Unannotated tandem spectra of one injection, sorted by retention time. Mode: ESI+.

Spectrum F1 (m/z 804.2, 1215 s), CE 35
(333.3,14) | (347.0,78) | (348.1,100) |
(390.3,14) | (479.2,20) | (509.1,25) |
(640.8,14) | (729.7,39) | (730.3,20) |
(781.1,12)

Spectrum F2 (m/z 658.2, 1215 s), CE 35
(318.3,4) | (319.1,5) | (333.1,75) |
(334.1,100) | (495.1,4) | (496.1,10) |
(640.1,4)

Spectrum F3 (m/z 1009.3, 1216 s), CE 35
(500.8,29) | (627.1,19) | (728.2,37) |
(791.1,56) | (832.9,24) | (867.1,34) |
(893.9,15) | (965.8,57) | (987.9,100) |
(991.1,66)

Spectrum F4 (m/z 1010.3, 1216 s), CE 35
(683.1,31) | (694.5,39) | (710.0,60) |
(730.3,63) | (782.4,17) | (818.1,31) |
(848.2,100) | (978.7,31) | (994.9,96) |
(998.0,90)

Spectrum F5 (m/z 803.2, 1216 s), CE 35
(332.0,18) | (347.2,100) | (479.2,10) |
(508.9,9) | (657.9,7) | (670.9,6) |
(721.0,8) | (729.4,9) | (785.2,7) |
(786.0,8)

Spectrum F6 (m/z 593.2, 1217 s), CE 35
(381.4,56) | (410.2,43) | (417.4,70) |
(421.3,100) | (445.2,39) | (469.0,64) |
(493.6,43) | (511.7,54) | (519.3,44) |
(547.0,46)

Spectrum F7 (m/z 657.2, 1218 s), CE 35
(318.1,4) | (333.1,100) | (477.2,2) |
(495.1,6)

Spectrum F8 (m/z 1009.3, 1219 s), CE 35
(507.0,35) | (626.1,99) | (879.5,20) |
(991.6,23) | (993.1,100)

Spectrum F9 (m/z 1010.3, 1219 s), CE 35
(545.3,25) | (710.8,19) | (747.5,20) |
(784.4,39) | (801.2,17) | (802.7,19) |
(861.5,46) | (956.0,54) | (966.4,19) |
(984.4,100)

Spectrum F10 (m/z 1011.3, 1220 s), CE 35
(332.2,33) | (347.3,100) | (389.6,82) |
(493.3,67) | (776.9,40) | (823.9,57) |
(835.1,15) | (878.7,47) | (984.4,75) |
(987.9,54)

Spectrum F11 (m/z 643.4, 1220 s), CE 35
(303.1,17) | (371.3,31) | (445.3,36) |
(481.0,20) | (560.1,27) | (561.8,45) |
(590.6,44) | (608.1,14) | (611.3,15) |
(625.2,100)

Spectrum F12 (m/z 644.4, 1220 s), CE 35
(331.4,21) | (427.9,19) | (444.9,26) |
(464.2,23) | (562.7,81) | (577.6,48) |
(608.9,23) | (621.8,28) | (626.3,100) |
(628.5,22)

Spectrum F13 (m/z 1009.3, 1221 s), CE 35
(491.2,67) | (500.5,73) | (652.2,42) |
(721.6,100) | (920.0,40) | (953.5,75) |
(965.5,30) | (967.1,61) | (978.9,36) |
(989.2,41)

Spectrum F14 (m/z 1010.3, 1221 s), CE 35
(491.3,28) | (492.2,11) | (494.0,13) |
(664.4,21) | (778.1,19) | (816.9,17) |
(863.7,24) | (984.8,21) | (989.1,100) |
(995.2,84)

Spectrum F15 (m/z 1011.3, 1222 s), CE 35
(469.4,25) | (799.4,67) | (849.3,24) |
(856.1,54) | (879.2,24) | (883.1,25) |
(921.4,43) | (957.1,75) | (972.8,67) |
(987.1,100)

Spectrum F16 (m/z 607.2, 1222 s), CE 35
(363.4,10) | (365.2,3) | (395.2,100) |
(396.2,4) | (575.2,3)

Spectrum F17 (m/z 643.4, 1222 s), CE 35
(189.1,11) | (421.0,24) | (467.1,22) |
(481.3,15) | (552.1,10) | (577.0,12) |
(582.7,11) | (588.8,14) | (599.0,20) |
(625.3,100)

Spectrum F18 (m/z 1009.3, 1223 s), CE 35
(397.3,83) | (411.0,36) | (540.0,28) |
(582.2,54) | (830.5,44) | (906.6,97) |
(917.5,53) | (965.1,100)

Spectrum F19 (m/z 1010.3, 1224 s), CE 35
(372.3,25) | (492.1,61) | (580.7,100) |
(587.3,65) | (766.5,26) | (778.2,69) |
(834.6,16) | (896.9,29) | (974.2,52)

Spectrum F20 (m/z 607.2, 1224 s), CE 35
(363.2,6) | (395.2,100) | (396.4,3) |
(575.3,6) | (589.0,3)

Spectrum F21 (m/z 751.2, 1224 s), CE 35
(311.2,25) | (323.1,65) | (325.2,57) |
(340.9,20) | (418.9,18) | (490.2,18) |
(504.9,28) | (541.0,38) | (559.2,100) |
(733.3,32)

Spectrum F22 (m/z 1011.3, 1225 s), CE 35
(491.1,18) | (493.3,20) | (730.3,14) |
(774.2,22) | (903.4,28) | (935.5,7) |
(943.4,23) | (953.1,100) | (957.4,50) |
(993.2,71)

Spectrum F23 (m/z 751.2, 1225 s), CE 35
(311.1,31) | (323.2,86) | (325.2,100) |
(419.2,15) | (523.0,20) | (535.1,23) |
(541.1,46) | (559.0,78) | (589.1,15) |
(733.4,21)

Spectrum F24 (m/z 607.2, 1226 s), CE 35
(363.2,7) | (395.2,100) | (396.2,6) |
(575.2,3) | (588.8,2)

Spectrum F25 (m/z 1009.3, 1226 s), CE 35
(343.3,10) | (653.4,5) | (767.6,7) |
(801.1,4) | (846.8,18) | (892.4,100) |
(977.0,30) | (991.4,28)

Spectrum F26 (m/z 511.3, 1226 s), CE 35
(303.3,4) | (349.3,3) | (371.3,15) |
(399.2,4) | (438.5,6) | (452.4,13) |
(457.2,26) | (475.2,100) | (493.1,54) |
(502.0,7)

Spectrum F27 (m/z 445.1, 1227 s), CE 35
(177.2,85) | (268.6,25) | (269.2,13) |
(283.4,5) | (335.2,23) | (353.2,100) |
(364.2,6) | (400.3,5) | (426.6,27) |
(427.2,36)

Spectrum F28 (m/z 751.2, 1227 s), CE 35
(291.1,16) | (311.2,44) | (323.2,73) |
(325.0,50) | (505.2,31) | (523.0,29) |
(541.1,42) | (559.1,100) | (727.7,15) |
(733.2,19)

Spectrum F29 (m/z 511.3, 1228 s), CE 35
(371.2,23) | (373.0,6) | (399.3,11) |
(438.3,15) | (439.3,10) | (452.2,15) |
(457.3,39) | (461.3,9) | (475.1,100) |
(493.2,46)

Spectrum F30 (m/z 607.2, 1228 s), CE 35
(363.2,10) | (395.2,100) | (396.4,6) |
(575.2,3) | (589.0,3)

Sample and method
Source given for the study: Spinacia oleracea
Acquired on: LTQ-FT (Thermo Fisher Scientific)
Run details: tissue: leaf; cultivar: Kurohaminstarland; organism: Spinacia oleracea
Title: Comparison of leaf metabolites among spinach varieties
